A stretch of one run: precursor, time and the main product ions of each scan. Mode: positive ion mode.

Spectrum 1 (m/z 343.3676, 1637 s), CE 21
[58.061, 81]
[69.915, 94]
[163.125, 100]
[164.169, 80]
[195.031, 79]

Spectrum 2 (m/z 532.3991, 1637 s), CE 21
[118.088, 32]
[124.875, 29]
[142.123, 100]
[158.964, 43]
[417.482, 30]
[493.945, 36]
[527.299, 30]

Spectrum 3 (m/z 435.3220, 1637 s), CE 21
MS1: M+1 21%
[53.690, 52]
[62.144, 59]
[85.197, 51]
[92.767, 52]
[93.356, 53]
[125.088, 59]
[133.152, 54]
[151.667, 60]
[435.324, 100]

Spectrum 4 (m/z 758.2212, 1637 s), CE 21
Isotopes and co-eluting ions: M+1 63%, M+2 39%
[148.844, 3]
[149.045, 13]
[158.964, 3]
[184.073, 10]
[203.085, 14]
[221.084, 7]
[225.043, 5]
[239.095, 7]
[281.051, 20]
[299.062, 32]
[341.017, 10]
[344.976, 4]
[355.070, 11]
[359.028, 13]
[415.036, 14]
[429.089, 16]
[482.998, 3]
[500.547, 3]
[503.108, 9]
[515.283, 3]
[617.356, 3]
[758.222, 100]

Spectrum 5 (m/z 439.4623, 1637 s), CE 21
[104.018, 88]
[104.042, 90]
[118.885, 79]
[121.864, 88]
[139.149, 100]
[158.964, 87]
[181.972, 97]
[242.051, 88]
[288.029, 96]
[379.112, 84]

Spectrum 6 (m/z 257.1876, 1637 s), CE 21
[98.015, 2]
[195.012, 5]
[202.884, 2]
[203.085, 13]
[234.907, 2]
[257.188, 100]

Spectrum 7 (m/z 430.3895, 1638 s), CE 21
[60.081, 22]
[62.056, 6]
[64.977, 18]
[87.105, 6]
[98.004, 6]
[158.964, 100]
[169.208, 6]
[185.869, 6]
[430.389, 15]

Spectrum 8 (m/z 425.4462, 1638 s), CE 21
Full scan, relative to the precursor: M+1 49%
[52.942, 9]
[64.977, 19]
[90.977, 10]
[99.982, 11]
[158.964, 100]
[213.894, 11]
[213.908, 11]
[288.922, 21]
[339.361, 11]
[343.262, 12]

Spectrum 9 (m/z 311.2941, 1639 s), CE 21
[74.950, 3]
[199.076, 3]
[207.186, 4]
[208.189, 9]
[282.742, 3]
[311.294, 100]

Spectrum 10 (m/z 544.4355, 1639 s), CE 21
[104.118, 96]
[174.165, 90]
[176.917, 83]
[183.183, 88]
[212.194, 87]
[241.289, 83]
[414.270, 100]
[424.341, 91]
[521.362, 92]

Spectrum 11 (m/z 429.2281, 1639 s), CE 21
[167.812, 51]
[189.202, 52]
[359.029, 100]

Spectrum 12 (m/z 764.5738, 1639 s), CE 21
[81.000, 7]
[102.128, 100]
[117.866, 7]
[138.820, 7]
[158.965, 11]
[203.785, 6]
[413.267, 12]
[764.574, 41]

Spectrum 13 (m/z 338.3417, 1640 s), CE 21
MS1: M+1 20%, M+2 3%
[256.263, 9]
[338.342, 100]

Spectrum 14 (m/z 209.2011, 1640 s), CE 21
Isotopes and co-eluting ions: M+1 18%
[149.023, 14]
[167.034, 3]
[209.201, 100]

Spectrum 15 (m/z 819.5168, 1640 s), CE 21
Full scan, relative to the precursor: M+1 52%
[391.850, 32]
[396.132, 27]
[429.242, 100]
[439.430, 30]
[473.037, 32]

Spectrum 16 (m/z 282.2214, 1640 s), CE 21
[50.899, 2]
[107.070, 3]
[280.083, 2]
[282.222, 100]

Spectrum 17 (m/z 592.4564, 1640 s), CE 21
[150.124, 89]
[190.140, 78]
[211.120, 79]
[327.095, 100]

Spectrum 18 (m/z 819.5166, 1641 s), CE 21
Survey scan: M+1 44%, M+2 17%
[86.001, 67]
[158.964, 99]
[159.198, 86]
[205.932, 66]
[243.871, 71]
[259.049, 62]
[324.854, 70]
[392.440, 81]
[413.265, 98]
[429.239, 97]
[430.243, 100]
[532.778, 74]
[587.537, 78]

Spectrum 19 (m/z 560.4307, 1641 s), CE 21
[87.961, 17]
[95.048, 19]
[131.963, 15]
[158.964, 100]
[170.154, 50]
[199.133, 17]
[324.833, 16]
[368.393, 18]
[403.903, 17]
[404.277, 17]
[424.896, 36]
[427.337, 17]

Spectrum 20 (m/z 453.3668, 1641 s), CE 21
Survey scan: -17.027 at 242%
[57.891, 31]
[60.081, 100]
[61.084, 39]
[193.226, 29]
[291.742, 32]
[299.109, 33]
[326.299, 40]

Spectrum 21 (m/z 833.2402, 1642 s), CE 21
[149.045, 10]
[158.964, 10]
[199.780, 7]
[231.064, 7]
[271.785, 7]
[278.263, 7]
[299.061, 16]
[355.069, 36]
[356.022, 7]
[356.070, 18]
[361.692, 9]
[489.318, 7]
[775.175, 8]
[833.240, 100]

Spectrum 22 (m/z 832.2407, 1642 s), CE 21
[144.929, 6]
[158.964, 7]
[180.156, 6]
[221.085, 11]
[225.043, 8]
[239.094, 11]
[272.701, 6]
[281.052, 11]
[299.062, 22]
[355.071, 54]
[413.266, 15]
[415.038, 14]
[490.990, 7]
[491.034, 6]
[616.086, 6]
[702.737, 6]
[748.828, 7]
[832.238, 100]

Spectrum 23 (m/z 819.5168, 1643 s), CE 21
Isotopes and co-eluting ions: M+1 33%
[94.980, 19]
[110.130, 18]
[203.085, 100]
[277.799, 17]
[294.939, 17]
[386.467, 17]
[413.268, 76]
[430.912, 22]
[704.285, 17]

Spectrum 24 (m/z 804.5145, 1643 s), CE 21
[301.141, 4]
[413.266, 100]
[414.269, 88]

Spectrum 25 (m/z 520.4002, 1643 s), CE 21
[109.139, 78]
[187.873, 86]
[233.742, 77]
[250.842, 93]
[397.199, 84]
[462.175, 100]
[489.078, 84]

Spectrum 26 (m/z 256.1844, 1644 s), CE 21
[194.009, 6]
[256.184, 100]

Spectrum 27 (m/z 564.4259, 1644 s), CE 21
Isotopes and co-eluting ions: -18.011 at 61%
[78.108, 81]
[97.095, 90]
[133.085, 100]
[312.917, 79]

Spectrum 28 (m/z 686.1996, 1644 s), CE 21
[80.906, 8]
[98.050, 9]
[98.132, 7]
[203.085, 43]
[356.072, 11]
[357.070, 13]
[359.029, 15]
[361.028, 9]
[413.268, 12]
[429.089, 22]
[431.087, 31]
[566.470, 9]
[657.543, 9]
[686.204, 100]

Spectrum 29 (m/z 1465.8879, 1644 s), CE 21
[177.204, 77]
[189.208, 82]
[310.683, 97]
[359.381, 85]
[389.917, 96]
[867.218, 100]

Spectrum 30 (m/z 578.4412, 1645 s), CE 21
[61.771, 81]
[66.162, 90]
[169.687, 100]
[322.499, 91]

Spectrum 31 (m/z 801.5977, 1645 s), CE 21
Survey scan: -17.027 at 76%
[104.055, 31]
[109.128, 32]
[218.971, 32]
[410.490, 29]
[411.248, 69]
[413.267, 100]
[414.874, 35]
[447.096, 30]
[587.170, 41]
[720.478, 34]

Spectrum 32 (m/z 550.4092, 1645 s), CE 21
[72.027, 46]
[80.948, 69]
[138.954, 56]
[221.961, 62]
[280.886, 57]
[328.891, 49]
[414.270, 100]
[520.442, 54]

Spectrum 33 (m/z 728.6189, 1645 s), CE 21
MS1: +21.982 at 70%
[93.077, 98]
[132.011, 99]
[135.056, 100]
[443.092, 97]
[663.956, 92]

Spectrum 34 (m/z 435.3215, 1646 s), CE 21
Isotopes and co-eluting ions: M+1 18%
[66.019, 36]
[74.986, 36]
[89.878, 36]
[98.984, 37]
[123.101, 35]
[435.321, 100]

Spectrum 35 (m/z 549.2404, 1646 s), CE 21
[82.939, 16]
[234.229, 16]
[351.193, 17]
[413.266, 100]
[430.688, 18]
[519.136, 17]

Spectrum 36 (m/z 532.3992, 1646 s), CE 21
[80.112, 11]
[100.047, 12]
[142.123, 100]
[267.230, 10]
[281.981, 10]
[413.265, 21]
[532.396, 17]

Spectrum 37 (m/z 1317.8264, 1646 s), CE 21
[264.708, 77]
[433.115, 83]
[435.349, 75]
[470.693, 71]
[624.768, 79]
[752.334, 70]
[972.491, 85]
[1005.557, 100]
[1193.502, 82]
[1270.073, 79]
[1306.528, 77]

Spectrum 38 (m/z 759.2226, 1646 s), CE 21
[149.045, 4]
[179.955, 3]
[184.073, 19]
[221.085, 4]
[225.043, 5]
[239.095, 4]
[268.059, 4]
[281.052, 10]
[282.051, 4]
[299.062, 14]
[300.063, 11]
[301.965, 4]
[317.161, 4]
[345.985, 4]
[355.071, 8]
[356.072, 6]
[359.028, 10]
[360.028, 5]
[415.037, 8]
[416.035, 6]
[429.088, 4]
[430.090, 7]
[504.105, 5]
[759.222, 100]

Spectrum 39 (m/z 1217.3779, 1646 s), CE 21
[183.783, 98]
[959.169, 92]
[1016.148, 86]
[1084.559, 100]

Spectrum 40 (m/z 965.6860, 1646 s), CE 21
[176.054, 93]
[181.168, 96]
[267.246, 100]
[398.816, 90]
[556.818, 93]

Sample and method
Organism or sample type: Homo sapiens; human cytomegalovirus
Mass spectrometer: Thermo Orbitrap Exploris 240
This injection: time: 72 hours post infection; material: cultured primary fibroblast cells; strain: primary human foreskin fibroblasts (HFF); dose: 100 ug/mL; method: positive mode, reversed phase C18; treatment: HCMV infection with phosphonoacetic acid
Project: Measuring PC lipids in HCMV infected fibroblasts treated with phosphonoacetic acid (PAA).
